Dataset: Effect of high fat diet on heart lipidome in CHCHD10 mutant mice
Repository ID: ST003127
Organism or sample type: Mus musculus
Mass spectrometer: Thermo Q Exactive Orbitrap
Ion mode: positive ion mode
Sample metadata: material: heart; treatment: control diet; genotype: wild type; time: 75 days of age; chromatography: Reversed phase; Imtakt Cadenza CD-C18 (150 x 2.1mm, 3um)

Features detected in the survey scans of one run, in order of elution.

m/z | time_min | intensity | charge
530.323 | 6.21 | 1.1e6 | -
452.372 | 6.21 | 9.3e5 | -
471.386 | 6.21 | 8.8e5 | -
763.479 | 6.21 | 5.8e5 | -
603.298 | 6.23 | 1.1e6 | -
614.482 | 6.25 | 3.8e5 | -
470.383 | 6.27 | 2.5e6 | -
1023.722 | 6.27 | 1.2e6 | -
1062.684 | 6.27 | 1.1e6 | -
619.367 | 6.27 | 6.4e5 | -
1095.744 | 6.27 | 5.1e5 | -
1079.770 | 6.29 | 4.0e6 | 1
1056.783 | 6.29 | 1.4e6 | -
346.332 | 6.29 | 1.1e6 | 1
482.404 | 6.29 | 6.3e5 | -
556.440 | 6.29 | 4.7e5 | -
1049.737 | 6.30 | 1.2e6 | -
527.385 | 6.30 | 1.0e6 | -
1008.698 | 6.30 | 7.9e5 | -
636.357 | 6.30 | 6.6e5 | -
612.323 | 6.30 | 5.8e5 | -
600.466 | 6.30 | 4.5e5 | -
606.306 | 6.30 | 4.2e5 | -
620.390 | 6.30 | 4.0e5 | -
1071.719 | 6.30 | 2.3e5 | -
1065.682 | 6.32 | 2.3e6 | 1
566.347 | 6.32 | 5.9e5 | -
512.391 | 6.32 | 4.2e5 | -
286.310 | 6.34 | 1.4e6 | 1
982.682 | 6.34 | 9.4e5 | 1
1030.680 | 6.34 | 4.6e5 | -
629.314 | 6.34 | 4.6e5 | -
975.638 | 6.36 | 1.5e6 | 1
997.620 | 6.36 | 1.3e6 | 1
1004.663 | 6.36 | 1.1e6 | 1
504.343 | 6.36 | 9.8e5 | -
971.605 | 6.36 | 4.6e5 | -
949.622 | 6.36 | 4.4e5 | -
677.460 | 6.36 | 3.7e5 | -
1026.646 | 6.36 | 3.7e5 | 1
1019.603 | 6.36 | 3.6e5 | -
507.285 | 6.36 | 2.7e5 | -
341.304 | 6.36 | 2.3e5 | -
685.264 | 6.36 | 2.2e5 | -
907.576 | 6.38 | 1.2e6 | 1
313.273 | 6.38 | 1.2e6 | -
492.248 | 6.38 | 7.7e5 | 1
929.557 | 6.38 | 7.5e5 | 1
598.385 | 6.38 | 5.2e5 | 1
463.130 | 6.38 | 3.9e5 | -
606.429 | 6.38 | 2.5e5 | -
482.323 | 6.38 | 2.2e5 | -
498.255 | 6.40 | 1.4e6 | 1
436.281 | 6.40 | 1.2e6 | 1
951.540 | 6.40 | 3.5e5 | -
658.509 | 6.40 | 2.9e5 | -
496.398 | 6.40 | 2.7e5 | -
512.415 | 6.42 | 5.5e5 | 1
621.331 | 6.42 | 3.5e5 | 1
608.390 | 6.42 | 2.3e5 | -
564.365 | 6.44 | 8.6e5 | 1
408.286 | 6.44 | 6.2e5 | -
526.430 | 6.44 | 5.5e5 | -
372.289 | 6.44 | 3.2e5 | 1
392.312 | 6.46 | 9.3e5 | 1
940.636 | 6.46 | 9.1e5 | 1
415.388 | 6.46 | 6.4e5 | 1
962.618 | 6.46 | 5.2e5 | 1
309.326 | 6.46 | 4.8e5 | -
666.432 | 6.46 | 3.7e5 | 1
984.599 | 6.46 | 2.2e5 | 1
547.290 | 6.48 | 3.3e5 | -
478.388 | 6.48 | 3.0e5 | 1
593.286 | 6.48 | 2.6e5 | -
933.591 | 6.48 | 2.5e5 | 1
560.331 | 6.48 | 2.4e5 | 1
622.407 | 6.48 | 2.2e5 | 1
973.695 | 6.50 | 4.1e6 | 1
538.349 | 6.50 | 3.2e6 | 1
995.677 | 6.50 | 2.0e6 | 1
531.315 | 6.50 | 1.5e6 | 1
469.341 | 6.50 | 1.3e6 | 1
540.365 | 6.50 | 1.2e6 | 1
346.332 | 6.50 | 1.1e6 | 1
1030.680 | 6.50 | 8.9e5 | 1
982.682 | 6.50 | 6.6e5 | -
508.326 | 6.50 | 6.3e5 | -
972.689 | 6.50 | 6.3e5 | -
1017.654 | 6.50 | 4.9e5 | -
1037.724 | 6.50 | 4.3e5 | 1
1015.742 | 6.50 | 3.8e5 | 1
319.299 | 6.50 | 2.8e5 | -
354.336 | 6.50 | 2.7e5 | -
543.271 | 6.50 | 2.6e5 | -
562.348 | 6.50 | 2.6e5 | -
994.671 | 6.50 | 2.3e5 | -
806.567 | 6.50 | 2.3e5 | -
525.308 | 6.52 | 2.4e6 | -
988.632 | 6.52 | 1.8e6 | 1
336.325 | 6.52 | 1.7e6 | 1
339.289 | 6.52 | 8.3e5 | 1
1008.697 | 6.52 | 6.3e5 | 1
376.318 | 6.52 | 5.8e5 | 1
1010.613 | 6.52 | 5.7e5 | 1
468.389 | 6.52 | 4.6e5 | 1
586.327 | 6.52 | 3.9e5 | 1
1023.634 | 6.52 | 3.6e5 | 1
1001.653 | 6.52 | 2.9e5 | 1
1032.597 | 6.52 | 2.5e5 | -
546.356 | 6.52 | 2.4e5 | 1
966.651 | 6.54 | 4.2e6 | 1
959.606 | 6.54 | 1.5e6 | 1
518.265 | 6.54 | 1.4e6 | 1
524.271 | 6.54 | 9.2e5 | 1
532.336 | 6.54 | 3.3e5 | -
965.644 | 6.54 | 2.6e5 | -
1003.569 | 6.54 | 2.5e5 | -
506.324 | 6.54 | 2.2e5 | -
870.546 | 6.54 | 2.1e5 | -
510.355 | 6.56 | 2.7e6 | -
462.297 | 6.56 | 9.6e5 | 1
981.585 | 6.56 | 5.4e5 | 1
981.629 | 6.56 | 2.6e5 | 1
1102.613 | 6.58 | 8.1e5 | 1
1087.677 | 6.58 | 6.1e5 | 1
635.451 | 6.58 | 2.5e5 | 1
988.671 | 6.58 | 2.1e5 | 1
518.300 | 6.60 | 2.3e6 | 1
1109.660 | 6.60 | 7.6e5 | 1
1080.635 | 6.60 | 6.5e5 | 1
639.288 | 6.60 | 6.2e5 | 1
565.313 | 6.60 | 5.4e5 | 1
420.331 | 6.60 | 4.9e5 | 1
1131.642 | 6.60 | 3.1e5 | 1
543.414 | 6.60 | 2.2e5 | -
341.304 | 6.62 | 2.2e6 | 1
536.370 | 6.62 | 1.1e6 | 1
570.456 | 6.62 | 4.0e5 | 1
646.390 | 6.62 | 3.4e5 | -
424.362 | 6.62 | 2.9e5 | -
1124.594 | 6.62 | 2.6e5 | -
312.362 | 6.62 | 2.4e5 | -
618.360 | 6.62 | 2.4e5 | 1
645.297 | 6.64 | 1.2e6 | 1
810.599 | 6.64 | 4.8e5 | 1
834.600 | 6.64 | 3.9e5 | 1
760.582 | 6.64 | 3.7e5 | 1
786.598 | 6.64 | 3.5e5 | -
438.378 | 6.65 | 3.6e5 | -
681.341 | 6.67 | 2.2e6 | -
696.379 | 6.67 | 1.4e6 | -
710.393 | 6.67 | 1.1e6 | 1
695.357 | 6.67 | 9.1e5 | -
792.410 | 6.67 | 3.6e5 | 1
680.346 | 6.67 | 2.9e5 | -
678.331 | 6.67 | 2.6e5 | 1
768.372 | 6.67 | 2.4e5 | 1
697.360 | 6.69 | 3.4e6 | 1
724.408 | 6.69 | 2.8e6 | 1
426.357 | 6.69 | 2.1e6 | 1
526.313 | 6.69 | 1.9e6 | 1
700.312 | 6.69 | 1.3e6 | 1
548.294 | 6.69 | 4.5e5 | 1
335.294 | 6.69 | 3.4e5 | 1
581.242 | 6.69 | 3.1e5 | -
878.581 | 6.69 | 2.4e5 | 1
352.320 | 6.71 | 1.9e6 | 1
374.302 | 6.71 | 4.3e5 | 1
358.367 | 6.73 | 2.7e6 | 1
441.239 | 6.73 | 7.0e5 | 1
409.414 | 6.73 | 3.2e5 | 1
403.283 | 6.73 | 2.8e5 | 1
425.265 | 6.75 | 1.0e6 | 1
504.341 | 6.75 | 4.5e5 | 1
528.341 | 6.75 | 3.6e5 | 1
509.303 | 6.75 | 2.6e5 | 1
452.373 | 6.77 | 1.3e6 | 1
532.337 | 6.77 | 9.3e5 | 1
506.324 | 6.77 | 3.2e5 | 1
420.310 | 6.77 | 2.8e5 | 1
623.348 | 6.77 | 2.6e5 | 1
504.404 | 6.77 | 2.1e5 | 1
324.289 | 6.79 | 6.5e5 | 1
574.386 | 6.81 | 4.3e5 | 1
693.494 | 6.88 | 2.3e5 | -
460.279 | 6.90 | 3.9e6 | 1
482.261 | 6.90 | 1.4e6 | 1
536.371 | 6.90 | 9.9e5 | 1
875.587 | 6.90 | 5.2e5 | 1
476.254 | 6.90 | 4.7e5 | 1
530.358 | 6.90 | 3.9e5 | 1
897.569 | 6.90 | 3.6e5 | 1
498.235 | 6.90 | 2.5e5 | 1
919.551 | 6.90 | 2.4e5 | 1
513.318 | 6.92 | 1.0e6 | 1
495.308 | 6.92 | 9.0e5 | 1
535.300 | 6.92 | 8.6e5 | 1
341.305 | 6.92 | 7.6e5 | 1
650.438 | 6.92 | 4.6e5 | 1
477.297 | 6.92 | 3.5e5 | 1
